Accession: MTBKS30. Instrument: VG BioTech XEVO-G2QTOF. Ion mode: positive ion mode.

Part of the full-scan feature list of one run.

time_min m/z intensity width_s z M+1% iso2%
6.32 471.269 2.4e2 3 - - -
6.32 424.300 1.7e2 2 - - -
6.33 302.567 3.5e2 3 - - -
6.33 1070.366 2.5e2 4 - - -
6.33 566.138 2.5e2 3 - - -
6.33 1017.355 1.7e2 3 - - -
6.33 549.180 1.6e2 5 - - -
6.33 324.077 1.6e2 4 - - -
6.34 566.158 3.8e2 4 - - -
6.34 526.207 2.7e2 2 - - -
6.35 573.249 2.2e2 4 - - -
6.35 324.095 2.1e2 3 - - -
6.35 549.162 1.9e2 5 - - -
6.35 304.559 1.3e2 4 - - -
6.35 333.082 1.1e2 4 - - -
6.36 135.116 1.1e2 5 - - -
6.37 169.975 1.5e2 4 - - -
6.37 147.929 1.6e2 3 - - -
6.37 547.202 1.6e2 4 - - -
6.41 195.993 1.5e2 6 - - -
6.41 616.284 1.3e2 4 - - -
6.41 185.153 1.3e2 3 - - -
6.41 156.991 1.2e2 7 - - -
6.41 275.203 1.2e2 4 - - -
6.41 102.033 1.2e2 7 - - -
6.41 516.263 2.2e2 5 - - -
6.41 447.309 2.0e2 4 - - -
6.42 521.193 2.5e2 2 - - -
6.42 186.982 1.8e2 3 - - -
6.42 531.213 1.7e2 6 - - -
6.42 89.505 1.5e2 5 - - -
6.42 113.016 1.3e2 2 - - -
6.42 113.963 1.2e2 6 - - -
6.43 481.219 2.2e2 2 - - -
6.43 567.227 2.0e2 2 - - -
6.43 130.965 2.6e2 6 - - -
6.43 466.236 2.2e2 2 - - -
6.43 111.520 2.0e2 2 - - -
6.43 528.308 1.7e2 2 - - -
6.44 510.186 1.7e2 2 - - -
6.44 188.954 1.6e2 7 - - -
6.44 190.961 1.3e2 5 - - -
6.44 186.955 1.8e2 4 - - -
6.44 128.951 1.5e2 3 - - -
6.44 674.230 1.4e2 2 - - -
6.44 253.180 1.4e2 4 - - -
6.44 147.931 1.4e2 4 - - -
6.45 544.225 2.2e2 4 - - -
6.45 415.320 2.1e2 4 - - -
6.45 550.230 1.6e2 4 - - -
6.45 529.182 2.3e2 3 - - -
6.46 517.222 2.2e2 3 - - -
6.46 429.303 1.8e2 1 - - -
6.46 591.211 1.7e2 3 - - -
6.46 158.000 1.4e2 3 - - -
6.46 149.934 1.3e2 2 - - -
6.46 140.994 1.2e2 4 - - -
6.47 710.384 3.7e2 4 - - -
6.47 425.307 3.1e2 4 - - -
6.47 597.236 2.6e2 2 - - -
6.47 153.129 1.8e2 3 - - -
6.47 691.208 1.6e2 2 - - -
6.48 413.300 2.4e2 3 - - -
6.48 692.355 1.6e2 2 - - -
6.48 419.255 1.5e2 4 - - -
6.48 541.198 1.4e2 3 - - -
6.49 597.728 2.7e2 3 - - -
6.49 596.220 1.6e2 3 - - -
6.49 187.061 1.6e2 4 - - -
6.49 205.065 1.5e2 3 - - -
6.49 589.188 1.4e2 5 - - -
6.49 589.197 3.5e2 4 - - -
6.49 596.233 3.0e2 3 - - -
6.49 199.181 1.2e2 2 - - -
6.49 171.134 1.1e2 2 - - -
6.50 635.328 1.5e2 2 - - -
6.50 449.317 1.2e2 3 - - -
6.50 429.301 3.3e2 2 - - -
6.50 246.149 1.8e2 2 - - -
6.50 139.990 1.7e2 3 - - -
6.50 113.014 1.3e2 2 - - -
6.50 171.146 1.2e2 3 - - -
6.51 127.037 1.5e2 3 - - -
6.52 1097.525 3.2e2 1 - - -
6.52 470.298 2.4e2 4 - - -
6.52 90.505 2.1e2 5 - - -
6.52 154.988 1.8e2 8 - - -
6.52 188.959 1.7e2 5 - - -
6.52 183.137 1.6e2 1 - - -
6.52 566.210 1.1e2 1 - - -
6.52 147.931 1.6e2 5 - - -
6.52 197.153 1.4e2 1 - - -
6.52 597.735 1.3e2 2 - - -
6.52 1139.533 1.3e2 5 - - -
6.53 565.215 3.6e2 1 - - -
6.53 111.522 3.2e2 1 - - -
6.53 611.385 2.5e2 1 - - -
6.53 81.519 1.3e2 3 - - -
6.53 517.227 1.2e2 4 - - -
6.53 577.746 1.5e2 1 - - -
6.53 419.269 1.4e2 2 - - -
6.53 577.235 2.7e2 1 - - -
6.53 536.241 2.0e2 4 - - -
6.53 169.088 1.5e2 1 - - -
6.54 397.308 1.7e2 3 - - -
6.54 223.988 1.5e2 3 - - -
6.54 130.050 1.4e2 4 - - -
6.54 293.211 1.4e2 3 - - -
6.54 568.249 1.2e2 1 - - -
6.54 169.084 1.0e2 6 - - -
6.54 431.305 2.2e2 2 - - -
6.54 419.256 2.0e2 3 - - -
6.54 491.222 1.7e2 5 - - -
6.54 437.272 1.2e2 3 - - -
6.54 128.948 1.1e2 3 - - -
6.54 397.316 1.7e2 2 - - -
6.54 1035.528 1.6e2 3 1 46 -
6.54 102.035 1.1e2 2 - - -
6.57 153.126 2.8e2 5 - - -
6.57 169.975 2.4e2 3 - - -
6.57 705.350 2.2e2 3 - - -
6.57 171.150 1.2e2 5 - - -
6.58 149.929 1.1e2 7 - - -
6.58 553.230 3.1e2 3 - - -
6.58 186.961 1.7e2 5 - - -
6.58 707.374 1.3e2 2 - - -
6.58 705.339 1.2e2 3 - - -
6.59 415.326 2.3e2 2 - - -
6.59 182.986 2.0e2 3 - - -
6.59 185.154 1.6e2 4 - - -
6.59 154.993 1.1e2 6 - - -
6.59 558.263 1.8e2 6 - - -
6.59 171.995 1.4e2 5 - - -
6.59 156.989 1.1e2 3 - - -
6.60 449.224 1.1e2 5 - - -
6.61 475.175 3.3e2 5 - - -
6.61 556.250 2.4e2 5 - - -
6.61 128.951 1.6e2 3 - - -
6.61 433.199 1.4e2 5 - - -
6.62 324.092 3.5e2 3 - - -
6.62 556.256 2.9e2 6 1 38 -
6.62 325.593 2.7e2 5 - - -
6.62 326.084 2.3e2 3 - - -
6.62 549.177 1.8e2 5 - - -
6.62 558.286 1.8e2 4 - - -
6.62 568.225 1.7e2 4 - - -
6.62 551.187 1.6e2 5 - - -
6.62 935.494 1.6e2 4 - - -
6.62 305.573 1.2e2 5 - - -
6.62 304.079 1.2e2 3 - - -
6.62 545.228 1.1e2 4 - - -
6.62 112.519 1.1e2 9 - - -
6.63 549.137 2.9e2 5 - - -
6.63 305.075 1.6e2 5 - - -
6.64 333.088 3.9e2 5 - - -
6.64 332.084 2.2e2 4 - - -
6.64 556.271 2.0e2 8 - - -
6.64 1038.386 1.7e2 4 - - -
6.64 113.017 1.6e2 10 - - -
6.64 565.137 1.6e2 6 - - -
6.64 171.992 1.4e2 6 - - -
6.64 139.987 1.3e2 5 - - -
6.65 169.982 2.3e2 3 - - -
6.65 333.585 1.7e2 4 - - -
6.65 836.419 1.6e2 4 - - -
6.65 536.228 1.5e2 4 - - -
6.65 130.048 1.1e2 4 - - -
6.66 326.588 1.2e2 6 - - -
6.66 190.961 1.1e2 4 - - -
6.67 536.247 2.0e2 3 - - -
6.67 156.992 1.1e2 7 - - -
6.68 163.041 1.2e2 6 - - -
6.68 553.247 1.8e2 1 - - -
6.68 836.433 1.4e2 5 - - -
6.69 130.966 3.0e2 7 - - -
6.69 153.128 2.3e2 4 - - -
6.71 977.509 2.1e2 4 - - -
6.71 978.498 2.0e2 3 - - -
6.71 529.186 1.9e2 5 - - -
6.71 102.035 1.6e2 4 - - -
6.71 547.189 1.3e2 4 - - -
6.71 158.002 1.1e2 7 - - -
6.72 612.369 3.4e2 5 - - -
6.72 127.039 2.9e2 3 - - -
6.72 581.258 2.4e2 5 - - -
6.72 163.038 1.8e2 6 - - -
6.72 773.439 1.4e2 3 - - -
6.72 547.212 1.3e2 4 - - -
6.73 589.247 3.5e2 4 2 80 -
6.73 581.760 3.4e2 2 - - -
6.73 1167.991 1.1e2 2 - - -
6.74 597.737 2.2e2 2 - - -
6.74 691.245 2.2e2 2 - - -
6.74 616.294 1.5e2 2 - - -
6.74 495.204 3.4e2 3 - - -
6.74 691.219 2.9e2 4 - - -
6.74 145.049 2.6e2 3 - - -
6.74 579.183 1.7e2 4 - - -
6.75 598.735 3.0e2 1 - - -
6.75 432.326 2.3e2 2 - - -
